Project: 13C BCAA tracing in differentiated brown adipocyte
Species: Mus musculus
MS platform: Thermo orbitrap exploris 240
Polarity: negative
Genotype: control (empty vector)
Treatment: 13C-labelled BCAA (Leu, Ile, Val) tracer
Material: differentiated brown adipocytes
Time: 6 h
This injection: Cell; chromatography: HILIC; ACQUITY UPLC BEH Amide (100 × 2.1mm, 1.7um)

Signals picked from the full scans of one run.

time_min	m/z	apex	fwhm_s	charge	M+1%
3.67	96.9221	1.8e5	3	-	-
3.67	146.8668	1.7e5	3	-	-
3.67	158.9106	1.7e5	12	-	-
3.67	258.0555	1.6e5	5	-	-
3.67	272.0545	1.6e5	5	-	-
3.67	192.0303	1.5e5	11	-	-
3.67	287.0557	1.5e5	3	-	-
3.67	558.3341	1.4e5	5	-	-
3.67	223.0218	1.4e5	3	-	-
3.67	110.8990	1.4e5	3	-	-
3.67	367.0116	1.3e5	3	-	-
3.67	325.0374	1.3e5	3	-	-
3.67	245.0798	1.2e5	5	-	-
3.67	164.8397	1.1e5	3	-	-
3.67	135.8949	1.0e5	4	-	-
3.67	160.9354	9.6e4	3	-	-
3.67	225.0516	9.6e4	3	-	-
3.67	305.0825	9.3e4	4	-	-
3.67	161.0356	9.1e4	5	-	-
3.67	253.0776	8.6e4	3	-	-
3.67	323.0226	8.6e4	5	-	-
3.67	287.0906	8.6e4	2	-	-
3.67	184.0286	8.2e4	2	-	-
3.67	194.9061	8.1e4	4	-	-
3.67	167.8345	7.9e4	3	-	-
3.67	227.0673	7.6e4	3	-	-
3.67	263.0344	7.6e4	4	-	-
3.67	329.0388	7.6e4	2	-	-
3.67	260.0348	7.1e4	3	-	-
3.69	119.9471	6.3e5	12	-	-
3.69	115.0037	5.7e5	5	-	-
3.69	129.0558	4.9e5	4	-	-
3.69	137.9867	2.7e5	5	-	-
3.69	283.2644	2.5e5	38	1	24
3.69	159.0299	2.5e5	3	-	-
3.69	84.0091	1.4e5	9	-	-
3.69	129.0194	1.2e5	9	-	-
3.69	153.9816	1.2e5	15	-	-
3.69	160.0435	1.1e5	5	-	-
3.69	203.0860	9.8e4	17	-	-
3.69	166.0146	9.3e4	45	-	-
3.69	198.9077	9.1e4	11	-	-
3.69	197.0570	8.9e4	11	-	-
3.69	197.8080	8.4e4	5	-	-
3.69	194.0571	8.0e4	27	-	-
3.69	135.9210	7.2e4	7	-	-
3.69	334.2238	7.0e4	6	-	-
3.70	141.0170	1.1e6	2	-	-
3.70	240.0362	5.6e5	7	1	9
3.70	245.1524	2.8e5	3	-	-
3.70	385.1462	2.0e5	5	-	-
3.70	582.3785	1.9e5	5	1	26
3.70	237.0617	1.5e5	5	-	-
3.70	350.0586	1.4e5	17	-	-
3.70	160.0448	1.3e5	5	-	-
3.70	180.0312	1.2e5	3	-	-
3.70	222.9644	8.7e4	3	-	-
3.70	221.1045	8.0e4	3	-	-
3.70	194.0492	7.7e4	3	-	-
3.70	392.0338	7.1e4	7	-	-
3.72	177.0404	1.9e5	10	-	-
3.72	109.0408	1.3e5	43	-	-
3.72	202.0868	1.3e5	7	-	-
3.72	580.3625	1.3e5	5	-	-
3.72	251.0793	1.0e5	7	-	-
3.72	382.1717	9.3e4	6	-	-
3.73	74.0247	1.3e5	9	-	-
3.73	356.1031	1.1e5	25	-	-
3.73	275.1251	7.4e4	5	-	-
3.73	204.9244	7.2e4	12	-	-
3.74	106.0411	1.6e5	37	-	-
3.74	162.9399	7.1e4	16	-	-
3.76	228.0433	3.4e5	4	-	-
3.76	157.0367	3.0e5	5	-	-
3.76	250.0254	2.4e5	4	-	-
3.76	255.0624	2.2e5	4	-	-
3.76	277.0444	1.9e5	3	-	-
3.76	230.0404	1.2e5	4	-	-
3.76	220.0650	1.2e5	5	-	-
3.76	252.0224	8.3e4	4	-	-
3.76	340.0268	8.0e4	5	-	-
3.76	370.1141	7.4e4	3	-	-
3.77	555.3503	1.9e5	7	-	-
3.78	223.0824	4.7e5	7	1	9
3.78	113.9914	8.3e4	35	-	-
3.80	103.0401	3.1e5	5	-	-
3.80	281.1711	1.9e5	3	-	-
3.80	163.0513	1.7e5	5	-	-
3.80	105.0468	8.7e4	4	-	-
3.80	129.0306	7.8e4	44	-	-
3.80	538.3518	7.4e4	3	-	-
3.81	101.0244	4.1e5	5	-	-
3.83	261.1097	7.5e4	7	-	-
3.83	464.3148	6.9e4	3	-	-
3.84	462.2991	4.1e5	3	1	22
3.84	191.0133	2.1e5	3	-	-
3.84	178.0507	1.8e5	3	-	-
3.84	346.0459	1.6e5	15	1	17
3.84	201.0671	9.6e4	8	-	-
3.85	301.0891	2.5e5	8	1	9
